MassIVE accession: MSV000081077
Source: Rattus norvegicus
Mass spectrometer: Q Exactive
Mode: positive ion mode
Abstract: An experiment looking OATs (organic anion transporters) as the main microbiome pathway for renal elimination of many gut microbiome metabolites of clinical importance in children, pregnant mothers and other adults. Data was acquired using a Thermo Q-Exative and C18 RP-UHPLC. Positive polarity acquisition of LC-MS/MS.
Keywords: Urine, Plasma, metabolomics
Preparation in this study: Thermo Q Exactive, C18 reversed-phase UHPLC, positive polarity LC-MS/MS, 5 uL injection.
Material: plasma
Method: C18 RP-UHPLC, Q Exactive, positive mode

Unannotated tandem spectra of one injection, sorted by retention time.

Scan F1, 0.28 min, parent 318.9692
80.9480 100
82.9450 38
90.9767 7
132.9872 2
135.0027 9
138.9065 21
140.0683 3
191.0402 8
203.0155 3
203.0525 88
204.0559 8
208.8909 7
210.8882 3
216.9224 2
218.9201 4

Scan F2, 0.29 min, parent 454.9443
80.9481 100
82.9449 9
90.9767 12
96.9219 12
98.9189 4
104.1070 10
104.9923 16
135.0029 24
150.0137 3
162.0501 5
164.0293 10
176.0408 7
191.0400 3
203.0155 6
206.8939 36
216.9230 23
219.0716 3
220.0671 3
220.9099 12
221.0190 12
230.9385 4
260.9479 3
280.0916 22
288.8967 17

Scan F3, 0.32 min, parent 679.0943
80.9480 15
138.9062 14
203.0526 100
204.0562 6
318.9693 11

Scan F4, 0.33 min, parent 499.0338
80.9479 23
127.0387 3
138.9066 14
203.0523 100
204.0565 4
213.1997 3
222.7580 3
335.2567 3
352.4275 3
473.6767 3

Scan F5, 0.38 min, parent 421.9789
57.0488 3
136.0751 6
142.9385 100
165.0546 19
182.0813 27
204.0628 7
302.1199 6
389.4031 4

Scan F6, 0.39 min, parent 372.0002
86.0965 15
132.1019 23
142.9386 100

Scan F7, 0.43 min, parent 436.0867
87.8754 4
143.0315 35
196.0944 100
197.0972 16
203.0510 5
272.1477 7
316.1364 76
317.1385 7
324.9297 4

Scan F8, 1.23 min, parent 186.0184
84.9598 100
86.0452 4
97.0759 4
99.0555 6
102.9706 14
104.0457 42
125.9865 15
143.9967 26
146.0605 5
146.0816 4
164.1147 4

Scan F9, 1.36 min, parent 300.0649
73.0133 5
84.9597 6
126.8763 6
148.0465 6
188.0492 6
192.0332 36
210.0438 68
211.0465 7
215.0134 6
220.9101 6
226.9702 7
228.0552 7
236.0232 85
237.0267 9
245.0282 29
254.0329 100
259.0382 11

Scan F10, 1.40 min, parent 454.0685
105.0336 16
118.0651 62
119.0686 3
182.9734 2
208.0056 24
209.9847 3
226.0168 3
268.0415 8
286.0508 2
325.0631 100
326.0665 27
343.0731 18
344.0782 3
369.0538 3
413.0404 5

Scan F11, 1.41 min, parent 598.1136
63.9465 5
86.8645 6
91.0634 7
98.0161 8
116.8388 6
120.8749 6
157.0399 6
199.8196 7
202.0474 6
205.8764 7
240.0033 9
258.0049 61
259.0066 8
274.1534 7
276.0148 29
279.8696 6
287.8297 6
419.0516 100
420.0557 24

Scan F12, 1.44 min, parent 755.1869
105.0333 3
192.0331 21
210.0439 41
218.0138 3
228.0547 6
233.0594 2
236.0229 49
237.0266 2
254.0333 62
255.0360 2
259.0385 6
277.0491 2
327.1008 23
328.1041 3
353.0813 8
397.0709 100
398.0741 20
415.0811 30
416.0849 6
438.0952 9

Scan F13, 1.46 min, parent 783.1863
69.0015 3
122.0122 4
153.0754 4
197.8517 4
202.0475 19
215.8467 4
224.0095 7
224.0296 100
225.0315 6
385.8501 4
425.0692 41
426.0720 5

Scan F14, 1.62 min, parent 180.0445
56.9653 36
97.9914 27
98.9841 15
105.0335 100
106.0369 10
113.9640 4
116.0020 14
128.9502 2
139.0176 2
139.9814 10
140.0682 22
146.9611 3

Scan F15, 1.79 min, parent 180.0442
56.9653 69
74.0965 3
97.9914 38
98.9842 21
105.0335 100
106.0369 10
113.9636 4
116.0018 19
120.0443 3
121.0644 2
128.9506 3
139.0176 4
139.9815 13
140.0683 45

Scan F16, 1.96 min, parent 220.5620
56.9652 4
74.9758 4
83.0604 5
97.8840 4
105.0335 100
111.9683 23
128.9510 5
129.9785 4
139.9630 19
157.9738 18
167.0527 5
169.9769 6
172.0371 4
180.0648 7
180.9897 16
186.0386 16
190.0683 4
202.8827 4
215.1289 9

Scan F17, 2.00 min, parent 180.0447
56.9653 78
74.0965 3
97.9913 44
98.9843 23
105.0335 100
106.0370 9
113.9636 4
116.0019 20
128.9506 3
139.0178 9
139.9821 11
140.0682 48
146.9607 2

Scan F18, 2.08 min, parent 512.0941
131.1518 2
389.0132 3
407.0253 24
425.0363 100
426.0392 17
430.0464 9
443.0433 3
448.0511 32
449.0554 4
471.0659 4
501.4739 3

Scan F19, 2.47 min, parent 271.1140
72.9612 5
113.9628 7
135.0029 30
154.8038 6
171.9409 7
199.9288 6
217.0103 7
271.1154 100

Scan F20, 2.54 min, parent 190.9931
73.0286 5
110.0131 7
116.9661 30
119.0174 30
123.9639 7
128.0186 74
132.0036 12
137.0282 12
139.9821 77
141.0250 7
146.0295 12
146.9811 5
150.0140 68
151.0376 64
154.9689 7
167.9769 100
173.0296 10
190.9930 45

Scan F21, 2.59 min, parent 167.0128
55.0203 5
84.9598 25
102.0221 6
102.9895 7
107.0309 7
108.0442 10
111.0383 7
112.0712 5
124.0868 100
125.0704 6
126.0546 8
127.0387 22
136.0391 41

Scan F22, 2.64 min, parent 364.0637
68.9535 6
70.0305 6
83.0606 10
92.8876 7
109.1110 6
195.0328 27
197.0491 7
213.0432 54
218.0500 8
277.0049 100
282.0101 11
293.3583 6
295.0152 63
300.0201 67
318.0327 15
323.0367 39
343.0663 8

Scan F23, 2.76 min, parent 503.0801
107.8686 7
165.8151 7
184.0174 8
299.0580 41
317.0695 15
324.0877 16
325.0914 12
326.0856 100
457.0798 42
463.0963 32

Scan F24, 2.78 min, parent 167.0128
84.9599 12
124.0870 100
125.0709 31
125.0805 6
126.0548 29
126.0658 11
127.0390 39
130.9777 6
149.9394 7

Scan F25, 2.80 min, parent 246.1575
124.0870 5
178.1202 16
179.1234 2
205.1311 100
206.1349 14
246.1574 3

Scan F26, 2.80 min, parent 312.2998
130.1590 100
131.1622 14
203.0652 13
206.0351 4

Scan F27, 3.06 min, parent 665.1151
50.8980 5
311.0799 16
316.0046 7
355.0450 100
356.0476 13
416.8501 8

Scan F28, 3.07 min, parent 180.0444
56.9653 100
74.0966 3
97.9913 57
98.9841 41
105.0335 51
106.0366 2
113.9635 4
116.0017 24
116.9722 2
120.0148 2
128.9507 4
139.0178 26
139.9883 3
140.0682 43
149.0601 18
158.0654 2

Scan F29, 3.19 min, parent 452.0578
131.9670 4
234.0209 45
235.0242 7
235.2835 5
275.0483 7
297.9823 100
298.9841 17
315.9946 8
334.0026 53
339.0108 22
357.0212 24
380.0359 6
388.0149 58
389.0169 18
406.0253 63
411.0304 98
412.0330 8
429.0393 9
452.0589 32

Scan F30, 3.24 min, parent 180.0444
56.9653 100
97.9914 64
98.9842 49
105.0336 51
106.0367 3
113.9636 3
116.0017 25
116.9718 3
120.0149 6
120.0443 8
120.0524 2
128.9509 7
139.0179 29
139.0758 3
139.9883 3
140.0683 43
146.9606 4
169.9763 2

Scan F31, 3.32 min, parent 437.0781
56.0665 3
75.9535 4
105.0334 61
106.0373 7
204.1380 18
205.1406 5
209.7615 4
242.2051 4
268.1001 100
269.1028 33
270.0961 88
271.1001 24
395.1137 20

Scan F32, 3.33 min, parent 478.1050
437.0786 100
438.0813 22
478.1050 15

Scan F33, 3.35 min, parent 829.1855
437.0788 100
438.0807 16
478.1071 11

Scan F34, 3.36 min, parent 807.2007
57.0570 2
129.1557 3
325.2192 3
415.0970 100
416.1001 15
456.1224 13
463.8123 3

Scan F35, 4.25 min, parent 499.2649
65.8916 3
165.1924 3
184.1440 3
213.1707 3
342.3604 4
355.2640 25
356.2700 5
390.2732 4
453.2589 100
454.2620 26

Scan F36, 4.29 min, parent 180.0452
56.9653 100
97.9914 59
98.9842 69
99.0916 8
105.0336 65
106.0368 2
113.9640 3
116.0018 16
116.9723 19
119.0493 2
120.0150 7
120.0440 3
121.0649 2
128.9511 3
138.0629 2
139.0178 33
139.9882 30
140.0112 3
140.0683 46
154.9900 2
169.9772 4

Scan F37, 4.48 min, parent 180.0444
56.9653 100
74.0964 2
97.9914 55
98.9611 3
98.9843 84
99.0917 7
105.0336 83
106.0367 3
113.9638 3
116.0020 19
116.9720 29
120.0148 8
120.0442 3
128.9507 3
139.0179 39
139.9881 61
140.0107 5
140.0681 43
154.9898 2
169.9774 8
